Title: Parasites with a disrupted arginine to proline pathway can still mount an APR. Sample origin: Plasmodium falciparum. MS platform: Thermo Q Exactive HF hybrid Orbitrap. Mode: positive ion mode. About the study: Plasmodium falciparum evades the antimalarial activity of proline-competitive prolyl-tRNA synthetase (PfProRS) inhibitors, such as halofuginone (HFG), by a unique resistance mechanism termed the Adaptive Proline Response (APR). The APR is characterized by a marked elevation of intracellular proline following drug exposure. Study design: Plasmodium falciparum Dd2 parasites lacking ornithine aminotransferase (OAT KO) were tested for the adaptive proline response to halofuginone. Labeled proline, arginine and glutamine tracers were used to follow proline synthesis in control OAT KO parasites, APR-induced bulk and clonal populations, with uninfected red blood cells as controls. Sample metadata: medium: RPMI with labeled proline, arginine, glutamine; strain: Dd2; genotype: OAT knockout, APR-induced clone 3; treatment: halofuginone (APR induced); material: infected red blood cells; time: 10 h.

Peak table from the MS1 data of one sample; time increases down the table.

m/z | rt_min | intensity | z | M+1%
182.985 | 15.69 | 2.7e6 | - | -
144.982 | 15.69 | 1.4e6 | - | -
194.115 | 15.69 | 3.8e5 | - | -
146.980 | 15.70 | 6.3e5 | - | -
84.960 | 15.70 | 5.7e5 | - | -
187.225 | 15.70 | 1.6e6 | - | -
124.087 | 15.70 | 3.7e5 | - | -
74.096 | 15.73 | 1.1e6 | - | -
118.065 | 15.73 | 5.8e5 | - | -
144.982 | 15.74 | 1.4e6 | - | -
184.986 | 15.74 | 4.0e5 | 1 | 6
146.980 | 15.76 | 6.6e5 | - | -
113.964 | 15.76 | 4.0e5 | 1 | 3
144.982 | 15.76 | 1.5e6 | - | -
182.985 | 15.77 | 3.2e6 | - | -
187.225 | 15.77 | 1.7e6 | - | -
159.969 | 15.77 | 8.8e5 | - | -
184.986 | 15.77 | 4.2e5 | - | -
124.087 | 15.77 | 4.1e5 | - | -
125.986 | 15.77 | 1.4e6 | - | -
113.964 | 15.77 | 4.4e5 | 1 | 3
100.076 | 15.78 | 2.9e6 | - | -
130.159 | 15.78 | 8.7e5 | - | -
118.065 | 15.78 | 5.9e5 | - | -
197.173 | 15.78 | 4.2e5 | - | -
194.115 | 15.78 | 3.9e5 | - | -
141.000 | 15.79 | 8.1e5 | - | -
216.085 | 15.79 | 1.4e6 | - | -
144.982 | 15.79 | 1.1e6 | - | -
118.065 | 15.80 | 5.6e5 | - | -
74.096 | 15.81 | 1.3e6 | - | -
144.982 | 15.82 | 1.8e6 | - | -
146.980 | 15.82 | 7.5e5 | - | -
113.964 | 15.82 | 5.4e5 | - | -
97.969 | 15.82 | 4.8e5 | - | -
146.165 | 15.83 | 2.9e6 | - | -
167.013 | 15.83 | 5.2e5 | - | -
144.982 | 15.83 | 5.7e5 | - | -
199.189 | 15.83 | 5.5e5 | 1 | 5
118.065 | 15.83 | 4.9e5 | - | -
141.000 | 15.84 | 7.9e5 | - | -
74.096 | 15.86 | 1.2e6 | - | -
100.076 | 15.86 | 2.8e6 | - | -
113.964 | 15.86 | 6.5e5 | 1 | 3
97.969 | 15.86 | 5.1e5 | - | -
187.225 | 15.87 | 1.6e6 | - | -
118.065 | 15.87 | 6.0e5 | - | -
102.128 | 15.87 | 3.7e5 | - | -
125.986 | 15.88 | 1.3e6 | - | -
124.087 | 15.88 | 4.2e5 | - | -
197.173 | 15.89 | 3.9e5 | 1 | 9
159.969 | 15.89 | 1.6e6 | - | -
146.980 | 15.89 | 1.0e6 | 1 | 6
184.986 | 15.89 | 9.1e5 | - | -
113.964 | 15.89 | 7.7e5 | - | -
139.963 | 15.89 | 5.2e5 | - | -
287.888 | 15.89 | 4.7e5 | - | -
167.013 | 15.89 | 4.6e5 | - | -
143.959 | 15.89 | 4.0e5 | - | -
187.225 | 15.92 | 1.6e6 | - | -
141.000 | 15.92 | 8.0e5 | - | -
113.964 | 15.92 | 5.8e5 | - | -
84.960 | 15.92 | 5.6e5 | - | -
118.065 | 15.92 | 5.5e5 | - | -
100.076 | 15.93 | 2.9e6 | - | -
159.969 | 15.93 | 9.0e5 | - | -
124.087 | 15.93 | 3.8e5 | - | -
146.165 | 15.93 | 2.5e6 | - | -
84.960 | 15.94 | 5.5e5 | - | -
113.964 | 15.94 | 5.7e5 | - | -
100.076 | 15.96 | 2.9e6 | - | -
113.964 | 15.97 | 5.8e5 | - | -
197.173 | 15.97 | 3.8e5 | - | -
187.225 | 15.98 | 1.7e6 | - | -
184.986 | 15.98 | 6.2e5 | - | -
97.969 | 15.98 | 5.6e5 | - | -
113.964 | 15.98 | 5.5e5 | - | -
